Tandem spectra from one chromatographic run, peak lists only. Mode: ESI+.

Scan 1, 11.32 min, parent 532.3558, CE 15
strong (>30%): 112.8982 123.9380 135.0032 144.9242 162.1274 175.0314 192.0028 223.0332 260.7307 268.8520 333.2496 378.8517 389.6610 532.3549

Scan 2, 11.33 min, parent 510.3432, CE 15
strong (>30%): 162.0916 239.2962 296.1343 351.8616 359.0838 380.2480 412.2509 430.3193 432.3995 437.7886 483.1212 505.4969 510.3368

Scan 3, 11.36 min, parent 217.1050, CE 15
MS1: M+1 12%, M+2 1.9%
strong (>30%): 109.0098 117.0546 125.0826 127.9406 133.0773 136.0841 143.0707 148.0860 157.0885 171.0775 175.0846 192.0785 192.8004 217.1068

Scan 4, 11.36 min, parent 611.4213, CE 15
strong (>30%): 611.4204
medium (5-30%): 134.9995 149.0449 575.3897
weak (<5%): 147.0659 191.1799 200.8584 224.9272 234.9885 269.9940 395.4304 477.4461 559.5479 591.4056

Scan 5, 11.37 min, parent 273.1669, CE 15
strong (>30%): 273.1675
medium (5-30%): 106.0627 108.0689 120.1076 122.0628 178.0740 199.0343 216.0839 239.1696 243.1633 257.1318

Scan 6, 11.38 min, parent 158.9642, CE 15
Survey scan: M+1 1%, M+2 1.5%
strong (>30%): 100.0223 114.0775 118.0756 131.0879 135.0891 147.0820 147.0887 156.0793

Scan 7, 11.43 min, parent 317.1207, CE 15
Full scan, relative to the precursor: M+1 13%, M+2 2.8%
strong (>30%): 116.0685 121.1399 144.1282 156.0434 166.0768 174.9960 229.7971 247.0706 249.1115 277.9818 288.1278 305.0929 308.8060 317.1166

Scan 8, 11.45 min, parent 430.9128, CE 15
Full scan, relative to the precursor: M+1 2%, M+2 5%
strong (>30%): 194.9608 226.9541 249.0495 256.1800 283.1357 283.2725 303.1900 311.2941 312.2994 313.2963 333.2323 390.1092 393.2964 421.4614

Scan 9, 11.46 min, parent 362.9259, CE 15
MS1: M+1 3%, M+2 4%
strong (>30%): 158.9620 162.0446 183.1138 203.1007 241.1081 246.1448 248.1605 254.1301 260.2065 323.2021 353.8274

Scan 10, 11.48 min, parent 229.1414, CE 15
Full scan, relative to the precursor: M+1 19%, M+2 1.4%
strong (>30%): 153.9003 174.1289 180.1859 188.1221 229.1409
medium (5-30%): 118.0069 125.8980 147.0797 172.9707 174.0923 187.1162 201.8593 211.9134 218.0189

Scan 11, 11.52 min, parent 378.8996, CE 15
strong (>30%): 151.0957 195.0004 228.1105 284.1736 296.2170 307.2311 318.1707 318.9465 361.2292

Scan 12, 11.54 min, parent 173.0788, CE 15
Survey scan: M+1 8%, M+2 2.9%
strong (>30%): 102.0721 105.0277 106.0648 111.8650 122.9724 128.0652 131.9551 141.0701 145.0775 147.0910 159.1024 161.0716 166.8155 169.1755

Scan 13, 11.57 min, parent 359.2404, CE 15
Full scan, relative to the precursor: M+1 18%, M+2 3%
strong (>30%): 359.2401
weak (<5%): 158.9640 170.9459 200.0408 231.1075 237.1129 242.1907 287.2973 303.1745 311.2150 313.2018 318.2444

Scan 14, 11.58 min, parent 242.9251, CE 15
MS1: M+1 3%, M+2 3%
strong (>30%): 109.0751 118.0678 124.1118 134.0724 136.1122 148.0877 160.1858 167.0876 185.0699 185.0918 187.0998 209.0926 216.0936 231.1606

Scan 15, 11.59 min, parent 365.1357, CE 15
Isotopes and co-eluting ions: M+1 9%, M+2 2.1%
strong (>30%): 198.9634 240.1514 282.1656 336.2928 349.0957 365.1307 365.1400
medium (5-30%): 182.1599 184.8897 187.1101 216.0999 246.2156

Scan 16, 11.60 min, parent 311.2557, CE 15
strong (>30%): 148.1818 162.8611 180.0833 186.0624 197.1166 225.0721 227.1537 268.2658 292.1791 299.1347

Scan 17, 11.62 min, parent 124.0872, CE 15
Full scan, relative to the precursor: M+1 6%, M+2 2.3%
strong (>30%): 100.0206 104.9696 106.8999 108.0538 108.9602 109.9557 110.0093 124.0854

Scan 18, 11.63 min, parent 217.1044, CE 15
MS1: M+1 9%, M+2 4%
strong (>30%): 106.0649 124.9793 133.0973 136.0893 147.0879 160.0857 160.1139 172.0848 174.1045 174.1090 189.0518 190.1223 208.9952 217.1065

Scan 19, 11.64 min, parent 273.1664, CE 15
strong (>30%): 156.0687 160.0861 162.1303 180.0804 231.1082 261.0790 273.1660
medium (5-30%): 121.0773 148.1150 156.0822 158.0952 187.1190 191.1625 205.1104

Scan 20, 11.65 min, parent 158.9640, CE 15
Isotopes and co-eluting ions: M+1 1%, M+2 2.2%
strong (>30%): 111.9525 119.0614 122.0692 128.0487 142.0634 148.1099 157.0913
medium (5-30%): 143.0779 146.0976 157.0845

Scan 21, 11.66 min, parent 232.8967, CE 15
strong (>30%): 132.0807 134.0619 135.0890 144.1057 147.0797 161.1184 173.1219 175.1000 189.1229 190.1177 215.1558 216.1739 218.1192 218.1552

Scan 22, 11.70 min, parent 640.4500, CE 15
strong (>30%): 640.4411
medium (5-30%): 174.9380 263.9070 283.2629 302.9238 439.3120 460.8283 611.1586
weak (<5%): 128.9541 256.8458 286.8250 411.3091 581.4923 638.8788

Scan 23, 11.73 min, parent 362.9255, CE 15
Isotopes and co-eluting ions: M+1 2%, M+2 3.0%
strong (>30%): 165.0761 187.1453 230.0640 239.0757 249.0082 275.1165 283.2285 318.1739 319.1767 347.1668

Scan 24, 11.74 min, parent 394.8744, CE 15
strong (>30%): 124.0881 124.9922 145.0775 149.1066 184.8869 200.8627 304.2355 306.8342 326.9684 336.1551 357.1461 357.1567 381.1821
medium (5-30%): 180.0667

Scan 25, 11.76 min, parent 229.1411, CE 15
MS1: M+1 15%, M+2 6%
strong (>30%): 119.9280 121.0268 129.0650 133.0150 148.0861 164.0616 165.1636 168.0791 174.1281 177.1390 180.9599 190.1312 200.0654 205.7962

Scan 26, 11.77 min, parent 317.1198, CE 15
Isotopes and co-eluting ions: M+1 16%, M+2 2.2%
strong (>30%): 317.1183
medium (5-30%): 177.0778 177.9361 183.1169 184.8914 191.0107 199.8880 213.0861 232.2044 233.1662 247.0324 251.8025 260.2762 304.8576

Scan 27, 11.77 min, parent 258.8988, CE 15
strong (>30%): 110.0965 121.0773 122.9365 129.0551 131.0729 131.0964 157.0773 167.0763 169.0709 185.0918 202.1203 203.1158 204.1167 243.1068

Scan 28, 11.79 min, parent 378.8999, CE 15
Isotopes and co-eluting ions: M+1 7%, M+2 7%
strong (>30%): 133.0531 164.8980 184.8860 209.8781 237.1073 255.0538 256.8037 280.3431 306.1197 343.1716 350.2482

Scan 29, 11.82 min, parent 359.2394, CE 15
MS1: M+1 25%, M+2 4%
strong (>30%): 359.2399
medium (5-30%): 145.0043 158.9656 229.1778 248.1362 269.6980 283.7354 288.1294 292.1443 301.0324 310.6831 316.0219 342.3379 348.9415

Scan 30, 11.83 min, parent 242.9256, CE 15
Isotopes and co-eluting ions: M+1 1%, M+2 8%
strong (>30%): 108.0535 119.0271 156.0835 159.0900 172.0853 173.0590 175.0852 175.0972 182.0796 188.0935 201.1026 212.0931

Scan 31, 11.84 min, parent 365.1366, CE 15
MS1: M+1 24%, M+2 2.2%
strong (>30%): 161.0822 198.1043 228.1402 247.0461 365.1380
medium (5-30%): 120.9839 196.0452 212.1439 299.7598 307.1294 322.2335 327.9763 328.2045 349.6554

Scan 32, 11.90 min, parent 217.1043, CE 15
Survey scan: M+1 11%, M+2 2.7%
strong (>30%): 120.1510 121.0749 133.0796 146.0690 168.8210 173.1097 176.1222 176.9357 179.1550 190.1112 198.1743 201.9812 217.1048
medium (5-30%): 136.0752

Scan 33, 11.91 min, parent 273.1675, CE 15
strong (>30%): 107.0622 135.0650 273.1641
medium (5-30%): 123.0877 173.0952 176.1078 177.1507 188.1129 188.1431 190.0940 213.1263 226.1547 245.1146 261.1346

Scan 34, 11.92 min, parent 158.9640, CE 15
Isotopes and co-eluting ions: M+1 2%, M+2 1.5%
strong (>30%): 103.1311 115.0574 120.0837 121.0751 133.0760 135.0919 143.0737 146.0763 147.0954 147.1020 154.0659

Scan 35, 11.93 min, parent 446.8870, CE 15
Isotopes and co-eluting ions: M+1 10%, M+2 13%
strong (>30%): 106.9509 149.0229 184.9788 185.9561 188.1548 227.0858 236.1292 242.0818 291.1385 293.0703 308.1037 370.3014 424.3075 445.2962

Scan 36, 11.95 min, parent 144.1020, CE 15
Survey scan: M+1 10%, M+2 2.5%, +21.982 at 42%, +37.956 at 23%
strong (>30%): 102.9425 102.9975 103.9553 105.9537 115.8407 116.1387 127.9214 128.0489 135.1587 144.0999

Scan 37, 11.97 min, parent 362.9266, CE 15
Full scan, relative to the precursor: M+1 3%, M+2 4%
strong (>30%): 126.9760 189.0133 240.0289 243.7811 344.3001 347.9185
medium (5-30%): 174.1290 211.7892 227.2024 266.0569 270.1449 304.0546 320.0897 346.2709

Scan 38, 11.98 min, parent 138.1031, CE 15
strong (>30%): 123.0801

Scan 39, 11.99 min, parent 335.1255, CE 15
strong (>30%): 107.0870 169.0838 171.9820 178.9680 187.0997 222.1136 237.0145 257.1324 299.9777 304.3004 335.1241

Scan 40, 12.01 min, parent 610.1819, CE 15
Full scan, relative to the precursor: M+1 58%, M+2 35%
strong (>30%): 266.9990 281.0506 355.0692 356.0695
medium (5-30%): 147.0659 207.0334 221.0838 267.9997 281.0439 282.0482 326.9682 357.0670 401.9898 415.0386

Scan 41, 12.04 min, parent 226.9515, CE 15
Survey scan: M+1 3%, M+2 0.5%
strong (>30%): 112.0720 115.0553 133.0766 134.0977 134.1215 135.1006 155.0764 173.1000 174.1056 184.1013 185.1068 200.1182 213.1130

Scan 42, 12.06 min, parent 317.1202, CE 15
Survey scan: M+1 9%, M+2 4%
strong (>30%): 230.9149 300.2708 317.1178
medium (5-30%): 130.0640 156.0098 170.1053 175.1168 184.8887 187.0849 200.1386 210.0955 247.0274 259.1446 303.1400

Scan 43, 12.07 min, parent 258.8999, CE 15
strong (>30%): 119.0554 136.0690 163.0946 173.0973 174.1055 175.0957 192.9908 196.0822 202.1067 215.1138 217.1227 218.1190 248.1095
medium (5-30%): 110.0694

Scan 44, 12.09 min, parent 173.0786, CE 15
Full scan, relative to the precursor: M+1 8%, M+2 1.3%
strong (>30%): 101.0794 106.8781 108.0233 113.9562 131.8698 132.0783 133.0634 146.0730 146.8254 156.0828 157.0869 160.0753 162.1189 169.8243

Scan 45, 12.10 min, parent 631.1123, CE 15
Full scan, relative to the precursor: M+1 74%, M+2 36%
strong (>30%): 631.1135
medium (5-30%): 139.9157 170.8875 232.8110 306.0116 370.3837 423.2972 472.7226 482.4229 495.2954 521.6940 563.2729 565.0707 622.2069

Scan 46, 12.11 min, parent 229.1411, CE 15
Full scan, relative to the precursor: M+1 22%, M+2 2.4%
strong (>30%): 102.0323 102.1361 109.0489 132.0812 148.0914 157.1626 162.1066 162.8809 172.1100 173.8069 187.1284 189.0736 189.1006 212.1154

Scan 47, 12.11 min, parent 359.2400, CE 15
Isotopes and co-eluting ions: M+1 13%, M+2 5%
strong (>30%): 359.2361 359.2429
medium (5-30%): 342.3180
weak (<5%): 121.0269 132.0544 132.1008 136.0965 207.0862 224.0343 251.1301 254.1378 273.7792 282.9685 342.2045

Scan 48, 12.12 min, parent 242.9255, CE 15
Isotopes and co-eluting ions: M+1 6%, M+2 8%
strong (>30%): 118.0482 120.0814 132.0832 138.1007 147.0780 157.0772 160.0967 168.0859 174.1038 176.1196 186.1012 186.1161 202.1292 226.0825

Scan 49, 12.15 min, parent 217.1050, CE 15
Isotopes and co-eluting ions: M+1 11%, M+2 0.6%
strong (>30%): 122.0846 133.0898 136.0218 137.1081 139.0851 143.0716 147.0771 174.1295 177.1118 186.0874 217.1078

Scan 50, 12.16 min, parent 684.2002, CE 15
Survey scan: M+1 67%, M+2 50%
strong (>30%): 341.0183
medium (5-30%): 147.0665 207.0341 221.0849 267.0005 281.0503 282.0549 342.0190 343.0127 355.0715 357.0699 429.0861 430.0915 431.0868

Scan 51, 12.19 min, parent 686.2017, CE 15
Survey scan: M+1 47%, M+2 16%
strong (>30%): 207.0343 221.0845 223.0837 266.9953 267.9999 341.0174 342.0227 343.0097 343.0178 355.0719 430.0802 430.0905 431.0869 686.2082

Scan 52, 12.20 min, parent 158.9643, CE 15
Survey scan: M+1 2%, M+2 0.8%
strong (>30%): 103.0549 117.0590 128.0619 132.0820 143.0719 144.0815 147.0797 147.0904

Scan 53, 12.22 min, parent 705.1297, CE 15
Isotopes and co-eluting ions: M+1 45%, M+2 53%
strong (>30%): 705.1231 705.1390
medium (5-30%): 142.9306 156.8200 313.2154 356.1876 360.9427 382.4655 474.7717 485.4217 489.9515 529.5948 534.7960 593.6169

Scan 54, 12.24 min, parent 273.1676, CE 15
strong (>30%): 149.0811 160.1161 163.0751 167.0773 171.0354 175.0134 218.0901 234.1645 273.1664
medium (5-30%): 106.0639 129.0688 130.0777 158.0975 217.1370

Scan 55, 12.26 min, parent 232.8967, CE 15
strong (>30%): 118.0641 120.0790 131.0714 151.1254 157.0886 159.0667 164.0827 174.0721 174.1245 187.0833 188.9624 194.0829 198.8006 200.1243

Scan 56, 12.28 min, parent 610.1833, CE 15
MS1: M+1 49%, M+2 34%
strong (>30%): 221.0872 267.0012 281.0561 355.0634 355.0707 357.0685 450.4253 481.9524 581.0114
medium (5-30%): 308.8984 334.3445 341.3474 358.0703 599.3441

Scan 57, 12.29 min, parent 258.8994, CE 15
strong (>30%): 100.9469 119.0823 122.1387 129.0691 130.0640 148.0754 160.0528 162.0870 171.1005 218.0580 225.8723 228.0791 241.2736 246.1573

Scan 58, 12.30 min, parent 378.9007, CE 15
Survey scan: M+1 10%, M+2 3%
strong (>30%): 192.9070 199.0949 203.0644 208.9112 216.1258 229.0563 250.9068 251.9699 324.9936 334.2065 337.9209 339.0582 341.0815 365.7293

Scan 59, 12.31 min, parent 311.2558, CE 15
strong (>30%): 117.0551 131.0428 132.0440 173.1103 183.0666 184.8887 184.8986 186.9115 203.0036 238.1587 244.1486 268.2610 303.3176 311.2574

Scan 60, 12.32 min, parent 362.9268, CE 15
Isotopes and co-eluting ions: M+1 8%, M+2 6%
strong (>30%): 119.0870 168.8678 208.2115 226.9508 247.0930 264.1503 322.2065 324.9888
medium (5-30%): 189.9325

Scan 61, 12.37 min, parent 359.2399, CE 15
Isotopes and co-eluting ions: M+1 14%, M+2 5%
strong (>30%): 359.2400
medium (5-30%): 104.0638 154.9076 223.0308 236.1660 299.1609 313.1971 353.8939
weak (<5%): 239.2085 250.7182 291.1550 299.9367 336.0296 348.7856

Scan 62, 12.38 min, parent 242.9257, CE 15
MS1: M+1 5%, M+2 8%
strong (>30%): 107.0600 118.8475 121.0862 128.0610 139.1245 147.0804 158.0721 162.1007 186.1156 197.1225 201.1025 201.1148 213.1034 215.2657

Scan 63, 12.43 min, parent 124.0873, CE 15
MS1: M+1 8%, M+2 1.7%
strong (>30%): 124.0872
medium (5-30%): 122.0210

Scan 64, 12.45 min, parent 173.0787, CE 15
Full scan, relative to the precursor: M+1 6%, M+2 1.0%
strong (>30%): 116.0468 117.0922 122.0967 130.0622 131.0704 135.0433 143.0732 146.0703 148.0893 156.0774 158.1006 161.0940 161.1255

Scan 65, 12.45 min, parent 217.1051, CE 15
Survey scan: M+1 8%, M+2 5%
strong (>30%): 119.0885 135.0673 135.0945 137.0944 143.0583 149.0797 160.1158 161.1079 162.8252 163.1127 177.0472 177.1365 188.0682 217.1080

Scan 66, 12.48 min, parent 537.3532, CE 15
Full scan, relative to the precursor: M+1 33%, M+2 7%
strong (>30%): 105.0606 118.0502 177.9019 230.2149 281.0479 282.0530 322.0304 368.2656 369.1847 381.3210 430.0437 441.7845 456.9660 471.2554

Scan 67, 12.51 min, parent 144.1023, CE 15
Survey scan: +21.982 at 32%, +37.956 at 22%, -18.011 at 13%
strong (>30%): 130.0640 144.1033

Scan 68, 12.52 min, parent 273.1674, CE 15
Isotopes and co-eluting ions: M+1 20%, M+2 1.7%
strong (>30%): 273.1664
medium (5-30%): 108.0550 119.0716 131.0629 133.0836 139.0870 148.0824 213.1394 214.9835 215.1533 227.1599 248.1135 256.2115 261.0874

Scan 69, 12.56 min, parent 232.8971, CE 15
strong (>30%): 108.0808 121.0868 125.9632 134.0952 135.8191 145.0831 146.0975 148.0873 174.1053 174.1290 176.8786 178.1237 186.0982 216.1381

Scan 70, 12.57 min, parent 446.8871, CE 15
strong (>30%): 170.1924 174.9368 176.9906 184.8871 261.0263 289.3267 308.0615 319.0768 342.8064 343.1150 360.9511 426.0334 427.3292
medium (5-30%): 403.1491

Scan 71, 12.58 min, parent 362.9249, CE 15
strong (>30%): 103.0392 151.1201 196.0992 210.9362 223.1248 239.0802 240.9119 265.1381 278.1893 281.7106 291.1162 314.1668 320.2557 342.2548

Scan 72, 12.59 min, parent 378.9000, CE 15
strong (>30%): 132.9821 133.0773 147.0051 176.0664 181.0826 184.9849 195.9921 197.0000 202.0179 212.8681 321.2184 322.0097 351.1898

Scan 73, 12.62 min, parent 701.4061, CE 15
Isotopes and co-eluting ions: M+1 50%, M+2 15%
strong (>30%): 701.4077
medium (5-30%): 249.8081 581.8127 668.7188
weak (<5%): 178.9762 200.8627 412.0782 452.0203 570.4502 658.9993 669.0635 669.7137 673.3452 689.3344

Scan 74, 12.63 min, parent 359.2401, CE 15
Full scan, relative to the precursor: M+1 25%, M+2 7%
strong (>30%): 359.2387
medium (5-30%): 220.1072 226.9509 252.7659 268.3026 280.1758 292.7069 313.0957 343.1129 346.1613
weak (<5%): 179.9532 182.0076

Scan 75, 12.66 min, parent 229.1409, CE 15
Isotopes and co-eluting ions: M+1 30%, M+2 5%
strong (>30%): 107.0713 109.0574 117.0687 118.0685 150.0666 158.0955 161.0840 175.1059 189.1142 189.1240 214.0523 229.1404
medium (5-30%): 157.0968 174.1322

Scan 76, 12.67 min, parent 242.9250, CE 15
strong (>30%): 108.0801 124.0875 132.0832 134.0690 134.0977 148.0914 159.0919 168.0581 177.1405 183.1193 187.1011 202.0983 202.1318 228.1422

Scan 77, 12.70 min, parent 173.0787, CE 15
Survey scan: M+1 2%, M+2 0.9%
strong (>30%): 117.0567 118.0416 122.8829 130.0656 131.0743 132.0797 134.0979 144.0579 145.0920 157.0886 159.0708 159.0919 160.0848 171.0948

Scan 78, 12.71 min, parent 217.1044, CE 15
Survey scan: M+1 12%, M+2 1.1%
strong (>30%): 134.0981 150.1042 177.1370 188.9613 217.1037
medium (5-30%): 105.0690 128.0641 133.0739 143.0760 151.1275 176.1155 177.1098 178.1371 189.1434

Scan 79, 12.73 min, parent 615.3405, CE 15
strong (>30%): 106.9517 158.9651 161.8549 223.1510 228.1971 279.9571 340.2180 343.0730 348.8876 421.9264 451.2099 551.3051 586.3351 602.6652

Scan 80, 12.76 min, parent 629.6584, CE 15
strong (>30%): 415.6958 488.6805 526.9939 528.3896 585.2959 600.6482 607.0446 629.6624
medium (5-30%): 191.1076 417.2354 516.4537 600.6824 605.6245 606.3288

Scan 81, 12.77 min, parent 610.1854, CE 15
strong (>30%): 158.9651 221.0834 239.3005 266.9974 281.0520 282.0544 355.0668 386.9440 400.9891 570.9932 573.8440 580.6692 581.8230 586.8531

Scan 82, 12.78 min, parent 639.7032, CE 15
strong (>30%): 166.9493 370.1608 482.2168 585.6354 601.4974 610.0229 614.9830 615.0153 615.3463 616.8433 620.5128 620.9810 634.2007 639.7081

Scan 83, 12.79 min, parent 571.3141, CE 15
strong (>30%): 103.0148 106.9514 176.9903 232.8125 242.9310 355.1367 435.2173 440.3571 443.6933 447.1012 452.2224 501.4174 516.8948 530.4243

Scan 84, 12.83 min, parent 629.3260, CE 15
strong (>30%): 211.1853 234.7809 242.0888 317.6845 334.2230 386.4187 405.9605 409.1037 441.6833 489.5523 597.3074 606.2556 625.3065 629.3197

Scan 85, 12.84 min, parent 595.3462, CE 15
strong (>30%): 253.8751 258.8977 311.9178 551.1885 565.9595 565.9970 566.3337 571.6428 578.1461 595.3496
medium (5-30%): 171.1845 176.8949 406.1607 546.5432

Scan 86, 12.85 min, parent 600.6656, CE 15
strong (>30%): 287.2248 600.6677
medium (5-30%): 135.0028 244.8857 263.9235 328.8108 416.9962 423.3806 515.9592 531.6251 534.3658 560.3257 576.3270 579.3918

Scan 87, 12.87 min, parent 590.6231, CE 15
strong (>30%): 106.9514 114.8919 150.9804 410.4664 434.3651 446.3162 455.1786 565.9937 566.0074 567.0779 567.3254 569.4904 571.2909 582.7554

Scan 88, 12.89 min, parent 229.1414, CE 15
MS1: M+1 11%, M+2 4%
strong (>30%): 110.8826 148.1420 151.1469 155.0709 155.0832 160.1135 182.2227 184.0437 191.1082 191.1764 192.1422 195.0890 196.0830 229.1400

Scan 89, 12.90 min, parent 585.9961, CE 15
strong (>30%): 149.0790 192.9350 298.0104 298.9156 338.8332 355.9365 388.4190 419.9628 420.2340 542.3764 548.2572 567.4266 570.7449 585.9914

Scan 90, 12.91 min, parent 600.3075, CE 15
strong (>30%): 144.0821 193.8609 243.8103 266.9261 458.0905 477.2524 495.3661 517.8435 571.2282 600.3091
medium (5-30%): 174.9393 303.1445 396.8395 567.2863

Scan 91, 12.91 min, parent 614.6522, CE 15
strong (>30%): 581.3417 586.0005 597.3672 614.6473
medium (5-30%): 148.9783 344.9026 404.9784 439.1886 459.1157 575.2416 575.9023 585.3029 586.3390 595.9410

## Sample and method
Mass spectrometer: Waters SYNAPT G2-S
